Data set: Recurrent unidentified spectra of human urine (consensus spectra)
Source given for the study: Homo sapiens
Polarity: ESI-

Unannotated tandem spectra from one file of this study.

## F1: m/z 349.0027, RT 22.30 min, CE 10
- 269.0453 1
- 349.0025 100

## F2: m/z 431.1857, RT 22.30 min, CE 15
- 113.0239 2
- 174.9562 1
- 294.8859 64
- 295.9053 10
- 304.9146 21
- 355.1680 8
- 362.8740 6
- 385.1794 16
- 431.1833 100

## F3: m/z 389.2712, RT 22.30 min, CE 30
- 174.9561 1
- 389.2701 100

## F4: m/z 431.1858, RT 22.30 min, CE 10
- 294.8859 18
- 295.9049 2
- 304.9138 8
- 362.8743 7
- 363.8932 2
- 384.8566 1
- 385.1783 5
- 431.1839 100

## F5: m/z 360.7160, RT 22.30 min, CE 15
- 128.0350 1
- 162.0229 1
- 224.8830 1
- 293.1777 3
- 342.8705 1
- 360.7148 100

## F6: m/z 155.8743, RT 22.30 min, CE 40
- 57.9755 100
- 66.9944 3
- 155.8741 3

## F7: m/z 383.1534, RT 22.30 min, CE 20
- 96.9592 1
- 383.1530 100

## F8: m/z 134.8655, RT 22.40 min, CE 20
- 75.0087 1
- 92.0253 1
- 134.8652 100

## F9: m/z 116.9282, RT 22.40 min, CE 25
- 73.0291 2
- 90.0094 1
- 99.9255 32
- 116.9282 100

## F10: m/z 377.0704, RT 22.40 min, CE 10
- 376.1802 3
- 376.2162 2
- 377.0699 100
- 377.1971 7

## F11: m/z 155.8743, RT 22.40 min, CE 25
- 57.9755 100
- 66.9944 3
- 110.9843 6
- 155.8741 49

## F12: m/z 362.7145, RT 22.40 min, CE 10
- 344.8647 1
- 362.7142 100

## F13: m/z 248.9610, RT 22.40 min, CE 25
- 92.9196 5
- 112.9854 100
- 136.9096 13
- 146.9608 3
- 180.9121 2
- 184.0016 6
- 192.1154 9
- 220.9290 3

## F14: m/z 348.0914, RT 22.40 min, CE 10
- 347.1863 1
- 348.0911 100
- 348.1849 6

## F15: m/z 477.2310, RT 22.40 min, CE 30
- 96.9600 13
- 113.0239 1
- 278.9151 2
- 379.1950 2
- 477.2294 100

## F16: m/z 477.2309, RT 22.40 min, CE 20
- 278.9146 1
- 408.8728 1
- 477.2292 100

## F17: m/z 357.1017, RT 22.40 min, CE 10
- 356.0970 1
- 357.1013 100

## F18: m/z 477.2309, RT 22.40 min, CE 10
- 408.8722 1
- 477.2292 100

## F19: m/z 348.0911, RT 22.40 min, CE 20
- 269.0452 4
- 348.0909 100

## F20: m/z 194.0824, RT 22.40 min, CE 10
- 150.0562 1
- 194.0822 100

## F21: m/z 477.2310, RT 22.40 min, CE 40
- 96.9600 100
- 477.2297 74

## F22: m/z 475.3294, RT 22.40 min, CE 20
- 75.0084 1
- 113.0240 1
- 190.9280 1
- 475.3280 100

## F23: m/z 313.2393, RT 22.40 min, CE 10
- 312.7286 1
- 313.2386 100

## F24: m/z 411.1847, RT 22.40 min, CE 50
- 79.9564 4
- 96.9591 100
- 163.0393 8
- 164.0425 2
- 411.1844 4

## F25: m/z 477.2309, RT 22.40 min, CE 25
- 96.9600 3
- 278.9149 2
- 477.2294 100

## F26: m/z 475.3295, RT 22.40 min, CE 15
- 475.2944 6
- 475.3278 100
- 475.8079 1

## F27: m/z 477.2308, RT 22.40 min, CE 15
- 408.8727 1
- 477.2294 100

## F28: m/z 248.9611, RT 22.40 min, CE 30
- 68.9956 2
- 79.9572 27
- 92.9198 12
- 112.9854 100
- 118.9659 4
- 136.0890 4
- 136.9096 15
- 136.9320 3
- 144.8695 2
- 146.9609 4
- 180.9124 2
- 184.0016 18
- 184.9996 5
- 192.1155 77
- 193.1596 15
- 220.9293 5

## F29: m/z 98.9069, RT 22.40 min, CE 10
- 55.0188 1
- 71.0138 2
- 80.0254 2
- 98.9067 100

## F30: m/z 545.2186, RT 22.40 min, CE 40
- 96.9600 35
- 113.0241 2
- 154.8984 2
- 174.9559 3
- 186.8561 20
- 186.9297 5
- 191.9460 2
- 278.9149 8
- 477.2297 100

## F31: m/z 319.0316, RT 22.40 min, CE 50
- 79.9565 100
- 80.9643 8
- 96.9593 27
- 106.0413 2
- 106.9801 5
- 121.0283 2
- 124.0066 16
- 126.9042 8
- 135.0440 2
- 161.0238 6
- 176.0473 8
- 191.0722 3
- 208.0274 2
- 239.0709 6
- 316.1218 3

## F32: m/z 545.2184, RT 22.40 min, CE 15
- 408.8725 3
- 477.2293 100
- 545.2174 42

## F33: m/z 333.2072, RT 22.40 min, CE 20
- 332.1786 1
- 333.1372 1
- 333.2069 100

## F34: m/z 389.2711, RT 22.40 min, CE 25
- 174.9561 2
- 389.2700 100

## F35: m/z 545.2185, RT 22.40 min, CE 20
- 408.8728 6
- 477.2295 100
- 545.2170 8

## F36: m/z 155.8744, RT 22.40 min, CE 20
- 57.9755 79
- 85.0042 2
- 110.9842 5
- 155.8740 100

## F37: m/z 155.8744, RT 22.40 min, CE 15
- 57.9755 26
- 85.0041 1
- 110.9842 3
- 112.0402 1
- 155.8740 100

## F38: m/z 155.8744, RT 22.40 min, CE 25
- 57.9755 100
- 110.9842 3
- 155.8740 48

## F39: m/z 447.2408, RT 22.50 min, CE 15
- 174.9560 1
- 242.9436 3
- 310.8575 1
- 310.9312 1
- 447.2391 100

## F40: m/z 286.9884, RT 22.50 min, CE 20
- 76.0003 3
- 92.9278 2
- 96.9905 2
- 156.8955 2
- 218.9824 1
- 229.0387 1
- 237.9909 4
- 241.9859 3
- 256.9894 1
- 286.9876 100
